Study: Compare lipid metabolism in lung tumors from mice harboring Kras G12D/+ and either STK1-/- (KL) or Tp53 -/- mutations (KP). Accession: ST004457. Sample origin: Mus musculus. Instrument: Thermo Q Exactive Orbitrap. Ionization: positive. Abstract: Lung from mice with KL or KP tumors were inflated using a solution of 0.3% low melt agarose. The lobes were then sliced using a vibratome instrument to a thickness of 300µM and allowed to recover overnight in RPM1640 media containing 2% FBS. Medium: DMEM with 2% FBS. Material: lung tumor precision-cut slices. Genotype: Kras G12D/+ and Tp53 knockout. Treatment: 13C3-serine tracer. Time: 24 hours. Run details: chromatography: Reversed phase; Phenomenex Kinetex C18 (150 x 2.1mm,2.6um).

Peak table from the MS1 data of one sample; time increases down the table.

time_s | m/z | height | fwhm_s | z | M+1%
508 | 589.397 | 2.0e6 | 7 | 1 | 33
510 | 550.388 | 1.4e6 | 6 | 1 | 30
511 | 716.532 | 5.8e5 | 6 | 1 | 39
514 | 543.419 | 1.7e6 | 6 | 1 | 32
516 | 678.471 | 7.0e5 | 16 | 1 | 37
517 | 570.401 | 7.3e5 | 5 | 1 | 30
523 | 546.354 | 7.5e5 | 4 | 1 | 32
524 | 563.515 | 9.2e5 | 6 | 1 | 39
524 | 607.498 | 7.3e5 | 5 | 1 | 36
524 | 603.508 | 6.7e5 | 5 | 1 | 38
524 | 673.590 | 1.0e6 | 6 | 1 | 45
525 | 527.479 | 1.3e6 | 5 | 1 | 35
526 | 530.359 | 1.2e6 | 6 | 1 | 29
527 | 565.400 | 3.5e6 | 6 | 1 | 29
527 | 508.377 | 5.0e6 | 6 | 1 | 29
528 | 538.387 | 1.3e6 | 5 | 1 | 26
528 | 542.413 | 6.4e5 | 5 | - | -
528 | 628.195 | 5.8e5 | 5 | 1 | 45
529 | 510.392 | 2.9e6 | 6 | 1 | 34
529 | 532.374 | 5.6e5 | 6 | 1 | 28
533 | 501.371 | 2.1e6 | 6 | 1 | 31
533 | 523.353 | 8.8e5 | 6 | 1 | 26
534 | 603.412 | 1.3e6 | 5 | 1 | 39
535 | 959.490 | 8.1e5 | 6 | 1 | 65
536 | 654.330 | 5.5e5 | 6 | 1 | 47
537 | 851.646 | 8.6e5 | 4 | 1 | 47
538 | 595.503 | 1.6e6 | 6 | 1 | 41
538 | 611.498 | 1.6e6 | 6 | 1 | 59
539 | 587.475 | 1.6e6 | 5 | 1 | 42
539 | 845.567 | 7.9e5 | 5 | 1 | 54
546 | 925.521 | 8.0e5 | 5 | 1 | 46
548 | 655.585 | 2.8e6 | 4 | 1 | 45
550 | 760.516 | 7.1e5 | 3 | 1 | 50
551 | 755.559 | 1.3e6 | 4 | 1 | 48
551 | 738.532 | 7.5e5 | 4 | 1 | 44
553 | 1123.851 | 9.4e5 | 4 | 1 | 95
554 | 629.508 | 9.8e5 | 5 | 1 | 25
554 | 845.568 | 7.5e5 | 6 | 1 | 63
555 | 532.435 | 7.8e5 | 5 | 1 | 38
555 | 552.402 | 3.9e6 | 5 | 1 | 32
556 | 595.504 | 1.4e6 | 7 | 1 | 51
556 | 790.558 | 1.0e6 | 19 | 1 | 49
557 | 635.496 | 2.5e6 | 5 | 1 | 40
557 | 601.491 | 1.6e6 | 5 | 1 | 40
557 | 959.491 | 2.1e6 | 5 | 1 | 58
557 | 954.535 | 6.8e5 | 4 | 1 | 58
557 | 621.480 | 6.3e5 | 4 | 1 | 39
560 | 948.330 | 1.1e6 | 6 | 1 | 42
560 | 862.625 | 6.1e5 | 5 | 1 | 58
561 | 931.555 | 5.5e5 | 5 | 1 | 53
564 | 657.235 | 1.5e6 | 6 | 1 | 27
564 | 578.418 | 7.6e5 | 6 | 1 | 34
564 | 905.478 | 7.6e5 | 5 | 2 | 97
565 | 598.432 | 9.9e5 | 6 | 1 | 33
566 | 695.630 | 2.7e6 | 5 | 1 | 51
569 | 883.556 | 9.6e5 | 7 | 1 | 49
569 | 772.549 | 6.5e5 | 5 | 1 | 43
570 | 595.505 | 4.0e6 | 5 | 1 | 40
570 | 635.497 | 2.2e6 | 5 | 1 | 38
570 | 788.544 | 6.1e5 | 7 | 1 | 47
571 | 672.564 | 5.7e5 | 5 | 1 | 38
571 | 508.436 | 3.6e6 | 6 | 1 | 35
572 | 702.214 | 5.5e5 | 5 | 1 | 56
577 | 915.561 | 1.2e6 | 5 | 1 | 49
577 | 925.521 | 1.0e6 | 5 | 1 | 50
580 | 957.571 | 5.5e6 | 5 | 1 | 58
580 | 962.526 | 1.6e6 | 5 | 1 | 60
580 | 914.527 | 1.9e6 | 5 | 1 | 53
580 | 1002.592 | 6.6e5 | 5 | 1 | 64
581 | 938.526 | 3.1e6 | 5 | 1 | 56
581 | 604.433 | 2.9e6 | 5 | 1 | 34
581 | 599.503 | 1.0e6 | 6 | 1 | 40
581 | 575.503 | 8.8e5 | 5 | 1 | 37
582 | 971.586 | 7.9e5 | 5 | 1 | 59
582 | 536.407 | 6.1e5 | 5 | 1 | 33
582 | 744.517 | 6.1e5 | 7 | 1 | 47
582 | 923.587 | 9.3e5 | 6 | 1 | 52
582 | 952.542 | 7.0e5 | 5 | 1 | 65
583 | 947.587 | 1.5e6 | 6 | 1 | 60
584 | 671.645 | 5.5e6 | 4 | 1 | 47
584 | 721.645 | 8.8e5 | 5 | 1 | 46
587 | 748.549 | 2.6e6 | 6 | 1 | 44
588 | 983.587 | 8.4e5 | 5 | 1 | 55
588 | 799.677 | 8.0e5 | 5 | 1 | 52
588 | 827.708 | 1.1e6 | 4 | 1 | 55
589 | 826.617 | 6.6e5 | 4 | 1 | 54
589 | 959.587 | 2.9e6 | 5 | 1 | 55
589 | 935.587 | 1.8e6 | 6 | 1 | 53
589 | 803.543 | 1.3e6 | 4 | 1 | 52
589 | 964.542 | 8.2e5 | 5 | 1 | 54
589 | 798.587 | 6.2e5 | 5 | 1 | 48
590 | 606.476 | 2.2e6 | 5 | 1 | 34
593 | 744.517 | 1.3e6 | 6 | 1 | 42
593 | 1010.597 | 6.9e5 | 5 | 1 | 65
594 | 946.531 | 3.1e6 | 4 | 1 | 53
594 | 684.304 | 1.1e6 | 5 | 1 | 36
595 | 707.532 | 7.9e5 | 6 | 1 | 47
595 | 986.597 | 1.5e6 | 5 | 1 | 59
595 | 580.433 | 7.1e5 | 5 | 1 | 26
596 | 960.546 | 8.8e5 | 5 | 1 | 58
